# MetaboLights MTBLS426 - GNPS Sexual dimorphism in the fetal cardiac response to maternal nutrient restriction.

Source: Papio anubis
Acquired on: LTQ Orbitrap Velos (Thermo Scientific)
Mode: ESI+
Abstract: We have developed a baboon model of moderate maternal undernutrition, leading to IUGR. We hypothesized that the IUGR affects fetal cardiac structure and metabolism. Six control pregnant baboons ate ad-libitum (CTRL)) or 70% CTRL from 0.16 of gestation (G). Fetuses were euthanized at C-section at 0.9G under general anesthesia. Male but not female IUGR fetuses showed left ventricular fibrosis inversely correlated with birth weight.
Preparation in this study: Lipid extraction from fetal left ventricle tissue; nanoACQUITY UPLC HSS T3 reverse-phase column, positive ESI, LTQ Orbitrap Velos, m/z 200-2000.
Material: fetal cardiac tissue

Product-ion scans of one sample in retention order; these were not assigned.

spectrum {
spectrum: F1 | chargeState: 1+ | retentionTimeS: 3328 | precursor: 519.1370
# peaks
221.181:2.3
281.061:55.3
297.218:2.2
299.038:21.8
415.121:4.8
501.693:5.8
503.152:100.0
}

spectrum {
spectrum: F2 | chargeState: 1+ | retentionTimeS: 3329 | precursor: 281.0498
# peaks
83.101:4.8
84.937:6.7
123.096:13.3
125.146:3.8
141.098:8.1
150.983:3.3
153.176:3.9
157.023:5.2
169.086:8.0
193.029:8.0
196.147:3.8
197.116:7.1
198.254:8.5
203.252:2.4
206.058:7.9
219.183:19.1
220.149:8.2
221.251:33.5
221.868:2.4
224.103:5.6
231.125:5.7
235.188:8.0
237.194:17.0
238.192:11.0
239.162:11.0
244.110:4.5
245.150:41.1
249.222:2.7
253.209:12.2
262.215:7.6
263.260:100.0
264.198:20.5
265.191:5.5
266.188:5.3
267.072:9.4
}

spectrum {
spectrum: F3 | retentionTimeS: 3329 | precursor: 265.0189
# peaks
222.976:26.6
223.978:16.4
224.979:1.5
247.242:0.8
248.986:0.6
249.996:0.7
265.019:100.0
}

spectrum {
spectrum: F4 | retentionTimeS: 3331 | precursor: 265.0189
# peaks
69.095:2.2
81.078:2.9
95.083:2.6
97.034:2.7
104.949:3.6
109.058:5.0
123.164:8.4
132.150:4.1
134.109:4.0
140.946:2.2
145.164:3.0
151.185:9.0
163.123:5.9
166.985:2.6
173.168:3.3
177.206:14.0
183.226:10.4
201.217:6.0
205.146:5.5
218.211:2.2
219.161:3.6
221.932:5.2
223.061:7.8
237.251:6.3
247.243:100.0
255.035:4.2
}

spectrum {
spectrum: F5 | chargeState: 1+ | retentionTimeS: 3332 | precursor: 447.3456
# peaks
85.022:25.9
99.047:17.2
141.067:76.0
148.977:8.9
289.076:100.0
307.216:33.2
429.493:2.2
}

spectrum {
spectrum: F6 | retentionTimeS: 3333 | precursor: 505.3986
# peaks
95.014:5.3
136.013:5.1
140.887:4.6
147.065:15.2
149.045:100.0
150.044:14.9
151.042:28.6
167.056:13.8
221.086:11.8
223.081:7.3
226.974:5.5
228.207:5.1
239.095:9.4
281.052:42.9
282.053:11.0
283.048:43.7
284.689:4.6
284.880:5.0
286.787:4.7
295.799:4.9
299.060:35.3
300.062:17.7
301.058:41.3
327.964:6.6
328.961:14.0
341.015:9.0
343.014:19.8
344.978:13.8
346.974:35.0
359.026:6.4
361.029:10.6
415.032:8.1
417.035:73.3
429.475:4.6
447.277:5.9
487.394:5.8
}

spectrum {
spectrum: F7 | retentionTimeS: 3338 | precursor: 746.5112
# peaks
184.042:11.0
386.293:6.9
463.309:2.2
481.308:3.6
605.650:23.6
623.641:6.2
703.606:100.0
}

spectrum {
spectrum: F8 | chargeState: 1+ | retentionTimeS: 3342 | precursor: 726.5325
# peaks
267.286:2.3
361.345:16.0
362.347:32.2
363.351:24.7
364.322:79.5
365.311:100.0
366.339:58.4
390.348:4.8
585.524:7.9
628.703:6.6
666.572:2.5
667.618:3.4
708.648:29.9
}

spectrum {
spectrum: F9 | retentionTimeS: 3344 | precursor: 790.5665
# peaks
184.020:24.0
185.065:2.3
605.658:100.0
649.643:11.1
667.526:3.6
730.675:2.6
731.618:6.2
747.604:7.8
}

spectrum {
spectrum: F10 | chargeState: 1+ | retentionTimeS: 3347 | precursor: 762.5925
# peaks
184.027:100.0
185.012:16.9
186.013:7.4
343.311:4.9
378.310:6.4
385.460:2.2
577.734:7.5
621.610:5.0
638.736:2.9
719.610:17.7
720.654:2.6
744.744:4.6
745.754:3.1
}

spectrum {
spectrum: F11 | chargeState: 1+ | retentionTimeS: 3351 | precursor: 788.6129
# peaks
184.052:100.0
185.027:5.5
603.710:12.7
605.733:2.4
647.651:4.9
665.498:4.2
729.029:2.5
729.688:38.1
745.677:6.6
770.879:5.1
}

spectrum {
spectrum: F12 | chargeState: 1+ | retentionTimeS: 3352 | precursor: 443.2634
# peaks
278.120:6.8
279.088:5.5
359.210:23.7
360.227:100.0
361.210:94.7
425.446:11.6
}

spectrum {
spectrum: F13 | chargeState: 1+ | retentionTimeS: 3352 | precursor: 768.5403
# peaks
95.085:2.1
124.937:3.3
125.000:6.7
146.982:4.3
167.980:13.1
184.073:100.0
185.077:10.5
185.990:4.8
186.078:2.2
341.305:4.0
627.533:2.1
725.448:8.7
}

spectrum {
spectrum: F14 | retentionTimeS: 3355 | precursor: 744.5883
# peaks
184.019:100.0
185.035:3.7
480.476:2.7
504.446:6.9
602.738:2.9
603.690:85.5
684.612:2.3
685.715:3.4
686.663:2.4
726.678:10.6
727.803:3.8
}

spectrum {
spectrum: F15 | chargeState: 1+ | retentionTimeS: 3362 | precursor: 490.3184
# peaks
134.968:3.7
142.164:3.3
160.071:2.9
163.194:3.1
165.033:7.7
176.835:5.0
178.135:8.9
182.055:25.2
192.108:21.8
195.125:6.9
205.080:3.8
207.129:10.6
220.249:5.4
223.070:35.4
237.180:11.7
238.081:98.6
276.272:3.3
390.262:4.3
395.389:7.5
402.167:5.6
403.496:3.1
432.253:6.9
433.362:3.3
434.389:51.7
445.661:5.5
446.529:2.9
448.546:3.1
449.434:3.4
453.785:5.6
460.328:3.1
471.814:7.2
472.535:44.2
473.432:46.0
475.409:100.0
481.341:12.3
482.116:10.3
}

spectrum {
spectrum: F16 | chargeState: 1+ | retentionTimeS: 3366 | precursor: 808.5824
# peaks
184.025:55.1
623.713:2.1
624.734:12.3
625.654:21.4
747.741:6.0
748.714:53.0
749.679:100.0
750.756:8.0
}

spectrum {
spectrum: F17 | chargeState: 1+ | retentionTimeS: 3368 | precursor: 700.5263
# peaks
337.331:26.0
364.332:100.0
537.589:3.6
682.678:12.5
}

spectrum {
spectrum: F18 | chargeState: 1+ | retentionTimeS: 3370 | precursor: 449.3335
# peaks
85.991:17.0
87.064:5.2
99.054:30.7
100.110:13.7
141.071:100.0
142.127:64.8
143.117:23.2
149.063:13.5
149.950:5.6
150.996:6.4
155.020:4.2
197.217:4.9
213.242:4.3
235.266:9.9
289.196:20.8
290.167:88.7
291.238:75.7
307.325:10.7
308.235:36.4
309.296:30.6
361.324:4.4
386.793:4.8
389.192:17.9
391.363:5.1
393.305:4.6
399.389:7.8
403.449:8.3
407.410:13.7
414.994:4.8
417.037:6.0
420.490:5.1
431.469:77.2
432.389:10.7
433.216:8.1
440.365:8.6
441.280:4.7
}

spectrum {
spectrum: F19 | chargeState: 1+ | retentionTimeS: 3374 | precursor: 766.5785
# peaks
183.975:100.0
480.429:2.7
526.398:13.0
625.586:22.0
707.608:14.6
}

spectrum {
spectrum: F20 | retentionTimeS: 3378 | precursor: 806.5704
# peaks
184.053:6.0
623.684:24.0
624.672:3.1
747.665:100.0
748.687:12.8
}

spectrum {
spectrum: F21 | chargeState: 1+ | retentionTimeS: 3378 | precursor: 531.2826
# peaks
91.021:9.9
93.036:42.0
105.000:12.9
109.031:8.4
113.078:2.8
141.109:19.2
157.104:26.7
159.120:25.6
175.115:89.4
179.000:6.2
180.980:5.3
194.996:33.4
196.974:5.6
197.012:6.2
198.992:5.0
210.991:40.2
213.006:38.2
214.986:4.3
226.984:3.9
229.001:48.0
247.064:7.7
261.078:3.0
263.058:13.2
265.074:10.6
277.074:24.9
279.053:6.5
279.089:4.1
281.069:13.6
293.068:25.0
295.085:34.7
297.064:4.8
311.079:18.8
363.150:3.5
377.162:3.2
449.203:5.6
531.280:100.0
}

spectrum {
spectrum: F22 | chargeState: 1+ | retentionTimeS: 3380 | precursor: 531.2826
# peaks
141.079:8.1
157.018:12.5
194.985:23.8
210.932:14.4
213.009:6.8
247.140:19.8
263.126:11.5
265.207:10.0
273.162:16.4
277.057:82.3
291.288:9.1
293.027:24.1
295.142:15.9
297.186:7.3
311.221:14.6
329.268:20.8
331.262:8.2
341.342:9.4
345.223:71.0
349.367:25.2
359.212:29.5
361.393:7.3
362.943:8.8
375.225:9.8
377.314:12.5
390.420:7.0
403.485:7.6
433.311:6.5
443.326:13.9
444.341:12.1
449.405:7.5
463.401:11.3
471.440:12.3
473.444:9.1
513.442:100.0
514.461:13.0
}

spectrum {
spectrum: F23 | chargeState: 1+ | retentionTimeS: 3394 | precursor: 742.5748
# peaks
184.012:100.0
480.526:2.6
502.483:8.9
601.607:26.1
627.641:2.4
682.652:2.5
683.638:10.5
698.662:2.0
699.606:8.9
707.707:5.4
724.815:7.1
725.632:3.9
}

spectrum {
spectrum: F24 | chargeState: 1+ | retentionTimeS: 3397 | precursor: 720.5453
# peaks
184.027:18.4
577.643:9.0
578.796:18.5
579.693:100.0
596.763:5.3
597.645:4.8
605.717:4.7
702.670:3.8
703.685:3.1
}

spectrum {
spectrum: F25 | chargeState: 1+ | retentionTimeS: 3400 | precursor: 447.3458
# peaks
85.048:26.2
99.076:20.9
141.079:82.5
148.978:8.5
167.041:2.3
287.872:3.1
289.156:100.0
307.241:36.0
429.496:2.7
}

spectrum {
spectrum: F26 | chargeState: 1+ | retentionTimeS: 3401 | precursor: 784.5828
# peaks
183.979:100.0
531.271:2.2
600.620:2.9
601.677:3.0
724.617:16.1
725.604:14.3
741.607:3.4
}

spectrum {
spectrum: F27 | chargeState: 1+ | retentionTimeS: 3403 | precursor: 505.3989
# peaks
133.103:3.8
137.063:2.9
151.046:17.4
152.089:9.9
179.165:3.3
203.169:5.1
235.123:8.4
241.169:2.9
247.228:3.1
251.172:5.0
282.088:3.9
283.341:3.8
291.206:3.1
305.272:4.9
321.048:3.0
337.390:3.4
363.351:3.6
364.376:10.4
370.336:3.6
374.206:2.9
375.363:3.6
393.441:3.1
401.424:3.1
405.345:3.5
408.469:4.5
417.471:7.5
445.471:12.6
446.452:3.8
447.419:14.1
450.435:5.0
460.491:3.4
469.556:14.6
476.346:5.5
487.463:100.0
488.433:31.3
489.317:2.9
}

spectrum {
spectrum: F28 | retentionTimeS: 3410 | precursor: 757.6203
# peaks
184.015:63.7
573.520:2.8
574.622:16.2
616.555:4.5
633.721:3.4
697.682:11.1
698.635:100.0
699.531:3.3
739.703:15.4
}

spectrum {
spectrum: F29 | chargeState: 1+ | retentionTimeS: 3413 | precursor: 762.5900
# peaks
184.002:100.0
184.997:19.7
185.960:7.7
378.291:24.2
385.350:7.6
577.657:4.3
621.676:3.1
719.588:2.9
744.555:5.6
745.631:2.3
}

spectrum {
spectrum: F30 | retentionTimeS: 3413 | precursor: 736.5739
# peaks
125.000:4.0
184.073:100.0
185.077:25.0
186.077:10.4
}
